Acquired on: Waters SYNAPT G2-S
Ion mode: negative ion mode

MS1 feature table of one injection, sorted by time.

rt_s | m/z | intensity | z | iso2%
68 | 203.996 | 2.6e2 | - | -
68 | 199.024 | 2.6e2 | - | -
68 | 165.040 | 1.8e2 | - | -
68 | 330.916 | 1.4e2 | - | -
68 | 285.075 | 1.3e2 | - | -
69 | 305.051 | 1.1e3 | - | -
69 | 336.858 | 8.1e2 | - | -
69 | 257.078 | 7.7e2 | - | -
69 | 101.024 | 5.6e2 | - | -
69 | 218.905 | 5.3e2 | - | -
69 | 103.040 | 2.8e2 | - | -
69 | 327.034 | 1.7e2 | - | -
69 | 426.069 | 1.7e2 | - | -
69 | 370.994 | 1.7e2 | - | -
69 | 428.877 | 1.6e2 | - | -
69 | 389.770 | 1.6e2 | - | -
69 | 217.908 | 1.6e2 | - | -
69 | 167.881 | 9.7e1 | - | -
70 | 481.071 | 1.4e3 | - | -
70 | 359.979 | 5.3e2 | - | -
70 | 236.968 | 5.3e2 | - | -
70 | 142.050 | 3.2e2 | - | -
70 | 330.909 | 2.4e2 | - | -
70 | 245.000 | 1.8e2 | - | -
70 | 222.044 | 1.4e2 | - | -
71 | 130.050 | 7.7e2 | - | -
71 | 286.004 | 5.9e2 | - | -
71 | 220.976 | 5.6e2 | - | -
71 | 314.941 | 5.3e2 | - | -
71 | 357.085 | 4.5e2 | - | -
71 | 352.824 | 3.5e2 | - | -
71 | 300.071 | 2.5e2 | - | -
72 | 622.082 | 1.8e3 | 1 | -
72 | 302.088 | 1.3e3 | - | -
72 | 267.108 | 1.0e3 | - | -
72 | 192.981 | 6.8e2 | - | -
72 | 337.077 | 5.0e2 | - | -
72 | 304.103 | 2.4e2 | - | -
72 | 254.855 | 2.0e2 | - | -
72 | 152.894 | 1.9e2 | - | -
73 | 245.114 | 1.4e3 | - | -
73 | 200.055 | 9.9e2 | - | -
73 | 507.136 | 5.4e2 | - | -
73 | 162.022 | 4.8e2 | - | -
73 | 279.018 | 3.6e2 | - | -
73 | 373.036 | 3.4e2 | - | -
73 | 149.009 | 2.1e2 | - | -
73 | 109.029 | 1.7e2 | - | -
73 | 270.978 | 1.6e2 | - | -
73 | 248.022 | 1.5e2 | - | -
74 | 222.991 | 1.8e3 | - | -
74 | 461.054 | 1.6e3 | - | -
74 | 218.067 | 7.8e2 | - | -
74 | 196.923 | 7.4e2 | - | -
74 | 581.005 | 6.6e2 | - | -
74 | 403.100 | 4.1e2 | - | -
74 | 170.045 | 3.4e2 | - | -
74 | 188.056 | 3.3e2 | - | -
74 | 121.029 | 2.3e2 | - | -
74 | 295.105 | 1.9e2 | - | -
75 | 184.061 | 1.8e3 | - | -
75 | 289.057 | 9.2e2 | - | -
75 | 172.061 | 7.2e2 | - | -
75 | 165.019 | 4.8e2 | - | -
75 | 204.088 | 4.2e2 | - | -
75 | 308.081 | 3.9e2 | - | -
75 | 700.948 | 2.2e2 | - | -
76 | 399.944 | 1.7e3 | - | -
76 | 134.047 | 6.2e2 | - | -
76 | 406.051 | 3.3e2 | - | -
76 | 194.960 | 2.6e2 | - | -
77 | 167.035 | 1.6e3 | - | -
77 | 248.968 | 1.5e3 | - | -
77 | 263.022 | 1.3e3 | - | -
77 | 352.830 | 6.1e2 | - | -
77 | 232.874 | 4.9e2 | - | -
77 | 183.027 | 4.7e2 | - | -
77 | 440.884 | 3.8e2 | - | -
77 | 145.050 | 3.5e2 | - | -
77 | 712.213 | 3.2e2 | - | -
77 | 456.811 | 2.7e2 | - | -
77 | 277.003 | 2.5e2 | - | -
77 | 428.873 | 2.0e2 | - | -
79 | 280.995 | 1.4e3 | - | -
79 | 303.028 | 1.1e3 | - | -
79 | 336.910 | 8.5e2 | - | -
79 | 217.989 | 7.5e2 | - | -
79 | 188.986 | 6.8e2 | - | -
79 | 232.027 | 5.8e2 | - | -
79 | 296.962 | 5.7e2 | - | -
79 | 313.054 | 4.6e2 | - | -
79 | 338.946 | 4.5e2 | - | -
79 | 148.973 | 4.5e2 | - | -
79 | 369.008 | 3.7e2 | - | -
79 | 158.082 | 3.5e2 | - | -
79 | 124.016 | 3.4e2 | - | -
79 | 270.951 | 3.0e2 | - | -
79 | 202.965 | 2.9e2 | - | -
79 | 394.929 | 2.4e2 | - | -
79 | 244.997 | 2.1e2 | - | -
79 | 338.855 | 2.0e2 | - | -
79 | 203.973 | 1.5e2 | - | -
79 | 343.066 | 1.4e2 | - | -
79 | 246.923 | 1.2e2 | - | -
80 | 202.071 | 9.8e2 | - | -
80 | 481.070 | 9.1e2 | - | -
80 | 139.039 | 7.1e2 | - | -
80 | 472.779 | 3.9e2 | - | -
80 | 434.867 | 3.9e2 | - | -
80 | 314.865 | 3.9e2 | - | -
80 | 179.035 | 2.8e2 | - | -
80 | 362.901 | 2.4e2 | - | -
80 | 130.087 | 2.3e2 | - | -
80 | 456.857 | 1.8e2 | - | -
80 | 345.806 | 1.7e2 | - | -
80 | 287.829 | 1.5e2 | - | -
81 | 250.038 | 8.0e2 | - | -
81 | 147.065 | 7.4e2 | - | -
81 | 247.839 | 6.6e2 | - | -
81 | 337.078 | 5.1e2 | - | -
81 | 383.119 | 3.9e2 | - | -
81 | 332.839 | 3.4e2 | - | -
81 | 325.017 | 2.3e2 | - | -
81 | 368.796 | 1.7e2 | - | -
81 | 238.879 | 1.7e2 | - | -
81 | 383.027 | 1.7e2 | - | -
81 | 206.049 | 1.6e2 | - | -
81 | 279.898 | 1.6e2 | - | -
82 | 186.077 | 1.6e3 | - | -
82 | 232.882 | 9.6e2 | - | -
82 | 275.022 | 9.5e2 | - | -
82 | 254.857 | 5.3e2 | - | -
82 | 254.991 | 4.9e2 | - | -
82 | 450.791 | 2.3e2 | - | -
82 | 346.811 | 2.0e2 | - | -
82 | 439.074 | 1.9e2 | - | -
82 | 260.873 | 1.9e2 | - | -
82 | 248.845 | 1.9e2 | - | -
82 | 164.934 | 1.8e2 | - | -
82 | 336.842 | 1.5e2 | - | -
82 | 151.001 | 1.2e2 | - | -
83 | 440.082 | 7.7e2 | - | -
83 | 294.026 | 7.5e2 | - | -
83 | 142.087 | 3.5e2 | - | -
83 | 314.877 | 2.4e2 | - | -
83 | 341.899 | 1.1e2 | - | -
84 | 324.930 | 1.0e3 | - | -
84 | 280.086 | 5.8e2 | 1 | -
84 | 438.861 | 4.2e2 | - | -
84 | 432.951 | 3.6e2 | - | -
84 | 114.092 | 3.0e2 | - | -
84 | 230.011 | 2.8e2 | - | -
84 | 389.770 | 2.3e2 | - | -
84 | 196.885 | 2.1e2 | - | -
84 | 436.022 | 1.4e2 | - | -
85 | 252.055 | 1.8e3 | - | -
85 | 144.066 | 1.1e3 | - | -
85 | 456.044 | 1.1e3 | - | -
85 | 108.045 | 7.3e2 | - | -
85 | 141.019 | 3.3e2 | - | -
85 | 137.024 | 1.7e2 | - | -
86 | 439.016 | 1.0e3 | - | -
86 | 341.049 | 4.5e2 | - | -
86 | 454.984 | 3.9e2 | - | -
86 | 152.917 | 3.6e2 | - | -
86 | 270.828 | 3.5e2 | - | -
86 | 155.034 | 3.3e2 | - | -
86 | 168.889 | 2.0e2 | - | -
86 | 200.952 | 1.8e2 | - | -
86 | 186.929 | 1.0e2 | - | -
86 | 374.043 | 9.8e1 | - | -
87 | 205.035 | 1.8e3 | 1 | -
87 | 413.107 | 1.5e3 | 1 | -
87 | 326.051 | 1.3e3 | - | -
87 | 335.052 | 9.0e2 | - | -
87 | 338.051 | 7.7e2 | - | -
87 | 367.033 | 5.0e2 | - | -
87 | 162.022 | 4.3e2 | - | -
87 | 379.038 | 1.9e2 | - | -
87 | 276.846 | 1.4e2 | - | -
88 | 263.022 | 1.6e3 | - | -
88 | 344.040 | 6.6e2 | - | -
88 | 511.078 | 4.7e2 | - | -
88 | 530.096 | 3.0e2 | - | -
88 | 278.880 | 2.3e2 | - | -
88 | 187.024 | 1.9e2 | - | -
88 | 341.111 | 1.6e2 | - | -
90 | 216.087 | 1.4e3 | 1 | -
90 | 170.046 | 6.0e2 | - | -
90 | 301.102 | 4.1e2 | - | -
90 | 172.098 | 3.8e2 | - | -
90 | 493.082 | 3.5e2 | - | -
90 | 126.055 | 3.1e2 | - | -
90 | 410.071 | 2.2e2 | - | -
90 | 217.976 | 1.9e2 | - | -
90 | 591.044 | 1.7e2 | - | -
91 | 219.077 | 9.5e2 | - | -
91 | 270.830 | 3.3e2 | - | -
91 | 339.030 | 3.1e2 | - | -
91 | 238.891 | 2.2e2 | - | -
